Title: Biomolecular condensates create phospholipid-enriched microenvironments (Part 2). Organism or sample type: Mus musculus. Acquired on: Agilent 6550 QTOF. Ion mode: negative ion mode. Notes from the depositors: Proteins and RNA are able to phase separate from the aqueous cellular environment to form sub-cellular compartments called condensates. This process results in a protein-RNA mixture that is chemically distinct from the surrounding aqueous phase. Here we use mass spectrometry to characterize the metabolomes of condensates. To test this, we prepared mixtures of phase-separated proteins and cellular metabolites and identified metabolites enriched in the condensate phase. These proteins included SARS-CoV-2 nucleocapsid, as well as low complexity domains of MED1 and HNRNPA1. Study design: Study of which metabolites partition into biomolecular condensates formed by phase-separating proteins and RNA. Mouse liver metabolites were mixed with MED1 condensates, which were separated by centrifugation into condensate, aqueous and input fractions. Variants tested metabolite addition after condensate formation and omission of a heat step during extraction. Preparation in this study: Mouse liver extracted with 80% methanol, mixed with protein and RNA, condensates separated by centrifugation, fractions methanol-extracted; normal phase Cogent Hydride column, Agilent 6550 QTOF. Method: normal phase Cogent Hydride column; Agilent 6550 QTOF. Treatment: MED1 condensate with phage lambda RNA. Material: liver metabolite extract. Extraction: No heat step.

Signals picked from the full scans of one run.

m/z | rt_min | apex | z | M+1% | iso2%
390.026 | 10.09 | 2.8e5 | - | - | -
246.110 | 10.09 | 1.1e5 | - | - | -
368.077 | 10.11 | 1.2e5 | - | - | -
338.067 | 10.12 | 7.7e4 | - | - | -
215.068 | 10.15 | 4.8e5 | 1 | 9 | -
88.040 | 10.15 | 4.0e5 | - | - | -
343.021 | 10.17 | 1.2e5 | - | - | -
635.112 | 10.19 | 1.1e5 | - | - | -
344.006 | 10.21 | 4.1e5 | 1 | 13 | -
307.079 | 10.22 | 2.3e5 | - | - | -
351.050 | 10.24 | 2.3e5 | 1 | 17 | -
369.061 | 10.24 | 1.5e5 | - | - | -
636.098 | 10.24 | 1.5e5 | 1 | 23 | -
333.040 | 10.24 | 8.2e4 | - | - | -
391.010 | 10.26 | 3.0e5 | 1 | 22 | 10
389.051 | 10.26 | 2.8e5 | - | - | -
391.052 | 10.26 | 9.1e4 | - | - | -
621.130 | 10.29 | 5.6e4 | - | - | -
289.292 | 10.39 | 9.7e4 | - | - | -
313.054 | 10.40 | 4.9e5 | 1 | 27 | -
919.204 | 10.40 | 1.0e5 | - | - | -
605.145 | 10.42 | 7.7e5 | 1 | 35 | 20
145.061 | 10.47 | 7.7e4 | - | - | -
954.192 | 10.55 | 2.1e5 | 1 | 35 | -
615.119 | 10.57 | 2.0e5 | 1 | 22 | -
662.102 | 10.57 | 1.1e5 | - | - | -
323.029 | 10.57 | 1.1e5 | - | - | -
540.054 | 10.57 | 7.7e4 | - | - | -
191.020 | 10.59 | 4.6e4 | - | - | -
391.009 | 10.62 | 2.7e5 | 1 | 22 | -
305.100 | 10.62 | 2.1e5 | - | - | -
369.061 | 10.62 | 1.3e5 | - | - | -
115.921 | 10.62 | 8.4e4 | - | - | -
262.069 | 10.63 | 6.1e4 | - | - | -
172.958 | 10.63 | 6.0e4 | - | - | -
232.925 | 10.63 | 5.1e4 | - | - | -
130.945 | 10.63 | 4.7e4 | - | - | -
351.050 | 10.65 | 1.9e5 | 1 | 18 | -
112.986 | 10.65 | 8.8e4 | - | - | -
123.044 | 10.65 | 4.9e4 | - | - | -
329.031 | 10.83 | 1.1e5 | - | - | -
622.125 | 10.85 | 4.8e4 | - | - | -
913.212 | 10.87 | 3.3e5 | 1 | 36 | 11
291.087 | 10.90 | 2.5e7 | - | - | -
292.088 | 11.05 | 8.3e6 | 1 | 18 | 2
145.039 | 11.05 | 3.0e5 | - | - | -
273.073 | 11.05 | 2.2e5 | - | - | -
123.044 | 11.05 | 6.8e4 | - | - | -
247.094 | 11.06 | 2.8e5 | 1 | 11 | -
621.122 | 11.10 | 2.8e5 | 1 | 22 | -
164.012 | 11.10 | 9.8e4 | - | - | -
329.031 | 11.12 | 1.7e5 | - | - | -
855.206 | 11.12 | 8.5e4 | - | - | -
215.068 | 11.15 | 3.9e5 | 1 | 10 | -
233.079 | 11.15 | 3.7e5 | 1 | 11 | -
463.098 | 11.18 | 5.2e5 | 1 | 16 | -
171.007 | 11.18 | 1.5e5 | - | - | -
333.040 | 11.18 | 7.8e4 | - | - | -
487.043 | 11.20 | 1.4e5 | - | - | -
581.124 | 11.20 | 5.2e4 | - | - | -
459.066 | 11.21 | 5.9e4 | - | - | -
638.147 | 11.26 | 4.0e5 | 1 | 26 | -
346.056 | 11.26 | 2.7e5 | 1 | 13 | -
351.050 | 11.38 | 1.6e5 | 1 | 17 | -
369.061 | 11.38 | 1.1e5 | - | - | -
391.009 | 11.40 | 1.8e5 | 1 | 23 | -
315.042 | 11.40 | 8.9e4 | - | - | -
551.113 | 11.43 | 1.8e5 | 1 | 20 | -
259.023 | 11.43 | 8.7e4 | - | - | -
115.921 | 11.46 | 6.9e4 | - | - | -
305.070 | 11.53 | 1.5e5 | 2 | 27 | -
611.145 | 11.54 | 3.9e5 | 1 | 26 | 14
202.946 | 11.54 | 7.5e4 | - | - | -
431.017 | 11.58 | 4.6e4 | - | - | -
389.054 | 11.60 | 7.0e4 | - | - | -
248.974 | 11.61 | 3.5e5 | - | - | -
521.102 | 11.61 | 6.9e4 | - | - | -
426.022 | 11.63 | 9.7e4 | - | - | -
232.925 | 11.64 | 6.4e4 | - | - | -
214.049 | 11.64 | 6.0e4 | - | - | -
96.976 | 11.68 | 9.6e4 | - | - | -
234.921 | 11.68 | 8.9e4 | - | - | -
61.988 | 11.69 | 5.6e4 | - | - | -
98.972 | 11.71 | 4.0e5 | - | - | -
605.156 | 11.71 | 2.2e5 | 1 | 24 | -
313.065 | 11.71 | 1.5e5 | - | - | -
238.893 | 11.71 | 7.9e4 | - | - | -
156.998 | 11.71 | 6.6e4 | - | - | -
178.945 | 11.73 | 2.1e5 | - | - | -
100.968 | 11.73 | 1.8e5 | - | - | -
174.953 | 11.73 | 1.4e5 | - | - | -
238.912 | 11.73 | 9.6e4 | - | - | -
236.917 | 11.73 | 6.3e4 | - | - | -
191.020 | 11.73 | 5.2e4 | - | - | -
180.941 | 11.74 | 5.8e5 | - | - | -
176.950 | 11.74 | 1.7e5 | - | - | -
181.941 | 11.74 | 6.2e4 | - | - | -
190.966 | 11.74 | 5.5e4 | - | - | -
188.972 | 11.74 | 5.3e4 | - | - | -
182.938 | 11.74 | 5.1e4 | - | - | -
264.906 | 11.79 | 9.6e4 | - | - | -
382.843 | 11.83 | 7.1e4 | 1 | 27 | 66
324.873 | 11.83 | 5.3e4 | - | - | -
318.859 | 11.84 | 6.6e4 | - | - | -
262.910 | 11.86 | 1.3e5 | - | - | -
242.904 | 11.86 | 9.3e4 | - | - | -
564.795 | 11.86 | 4.6e4 | 1 | 40 | 59
320.881 | 11.88 | 2.0e5 | - | - | -
322.877 | 11.88 | 1.0e5 | 1 | 19 | -
318.885 | 11.88 | 9.7e4 | 1 | 19 | -
300.875 | 11.89 | 4.8e4 | - | - | -
240.908 | 11.91 | 1.7e5 | - | - | -
124.967 | 11.94 | 7.6e4 | - | - | -
122.970 | 11.96 | 2.3e6 | - | - | -
123.969 | 11.96 | 1.1e5 | - | - | -
286.911 | 12.03 | 4.7e4 | - | - | -
284.915 | 12.04 | 9.9e4 | - | - | -
204.943 | 12.44 | 7.4e4 | - | - | -
175.073 | 12.55 | 2.2e5 | - | - | -
157.062 | 12.55 | 8.2e4 | - | - | -
115.921 | 12.59 | 5.2e4 | - | - | -
203.946 | 12.65 | 5.0e4 | - | - | -
202.946 | 12.77 | 3.5e5 | - | - | -
391.009 | 12.85 | 1.3e5 | 1 | 26 | -
216.962 | 12.90 | 9.0e4 | - | - | -
200.951 | 12.90 | 4.9e4 | - | - | -
201.950 | 12.93 | 7.0e4 | - | - | -
369.061 | 13.27 | 1.7e5 | - | - | -
289.275 | 13.27 | 5.6e4 | - | - | -
351.051 | 13.31 | 2.1e5 | - | - | -
333.040 | 13.31 | 6.4e4 | - | - | -
289.280 | 13.46 | 5.8e4 | - | - | -
289.288 | 13.65 | 5.9e4 | - | - | -
289.284 | 14.06 | 6.0e4 | - | - | -
473.035 | 14.24 | 8.1e4 | - | - | -
389.052 | 14.54 | 5.3e4 | - | - | -
340.001 | 14.69 | 4.6e4 | - | - | -
262.069 | 14.89 | 7.6e4 | - | - | -
293.089 | 14.99 | 7.3e5 | - | - | -
289.284 | 15.00 | 6.3e4 | - | - | -
273.073 | 15.23 | 1.0e5 | - | - | -
289.279 | 15.28 | 6.3e4 | - | - | -
247.094 | 15.30 | 1.4e5 | - | - | -
289.286 | 15.42 | 6.4e4 | - | - | -
294.092 | 15.71 | 6.9e4 | - | - | -
289.285 | 15.93 | 6.3e4 | - | - | -
491.045 | 16.24 | 4.9e4 | - | - | -
292.088 | 16.38 | 4.2e6 | - | - | -
291.153 | 16.38 | 1.5e6 | - | - | -
289.279 | 16.46 | 6.2e4 | - | - | -
289.277 | 16.97 | 6.3e4 | - | - | -
289.279 | 17.12 | 6.2e4 | - | - | -
315.042 | 17.20 | 4.4e5 | - | - | -
316.045 | 17.27 | 5.2e4 | - | - | -
343.996 | 17.70 | 9.2e6 | - | - | -
636.086 | 17.70 | 1.4e5 | 1 | 29 | -
344.999 | 17.75 | 1.1e6 | 1 | 19 | 2
342.000 | 17.77 | 5.0e5 | 1 | 13 | -
289.285 | 18.33 | 5.8e4 | - | - | -
289.278 | 18.48 | 6.0e4 | - | - | -
289.282 | 18.69 | 5.7e4 | - | - | -
335.048 | 18.71 | 8.2e4 | - | - | -
313.066 | 18.96 | 1.4e5 | - | - | -
141.017 | 19.09 | 4.2e5 | - | - | -
108.997 | 19.09 | 1.2e5 | - | - | -
289.277 | 19.12 | 5.4e4 | - | - | -
145.039 | 19.17 | 2.2e5 | - | - | -
94.981 | 19.20 | 1.4e5 | - | - | -
289.284 | 19.25 | 5.4e4 | - | - | -
289.280 | 19.37 | 5.4e4 | - | - | -
123.044 | 19.65 | 4.9e4 | - | - | -
289.287 | 20.56 | 5.3e4 | - | - | -
259.921 | 22.79 | 7.1e4 | - | - | -
381.906 | 22.83 | 1.7e5 | - | - | -
382.904 | 22.83 | 1.1e5 | - | - | -
352.913 | 22.83 | 1.0e5 | - | - | -
486.878 | 22.83 | 9.0e4 | - | - | -
454.889 | 22.83 | 6.5e4 | - | - | -
292.892 | 22.84 | 1.6e5 | - | - | -
349.918 | 22.84 | 1.5e5 | - | - | -
561.861 | 22.84 | 4.5e4 | - | - | -
484.881 | 22.88 | 3.9e5 | 1 | 38 | -
335.903 | 22.88 | 1.3e5 | - | - | -
408.937 | 22.88 | 6.4e4 | - | - | -
273.937 | 22.88 | 4.9e4 | - | - | -
396.867 | 22.88 | 4.8e4 | - | - | -
336.900 | 22.89 | 5.2e5 | - | - | -
232.925 | 22.89 | 4.4e5 | - | - | -
258.922 | 22.89 | 3.3e5 | - | - | -
379.910 | 22.89 | 2.9e5 | - | - | -
394.922 | 22.89 | 2.9e5 | - | - | -
483.883 | 22.89 | 2.5e5 | - | - | -
272.938 | 22.89 | 2.4e5 | - | - | -
440.874 | 22.89 | 2.1e5 | - | - | -
351.915 | 22.89 | 1.6e5 | - | - | -
588.854 | 22.89 | 1.5e5 | 1 | 47 | -
338.897 | 22.89 | 8.9e4 | - | - | -
257.925 | 22.89 | 8.9e4 | - | - | -
276.932 | 22.89 | 8.0e4 | - | - | -
169.018 | 22.89 | 7.7e4 | - | - | -
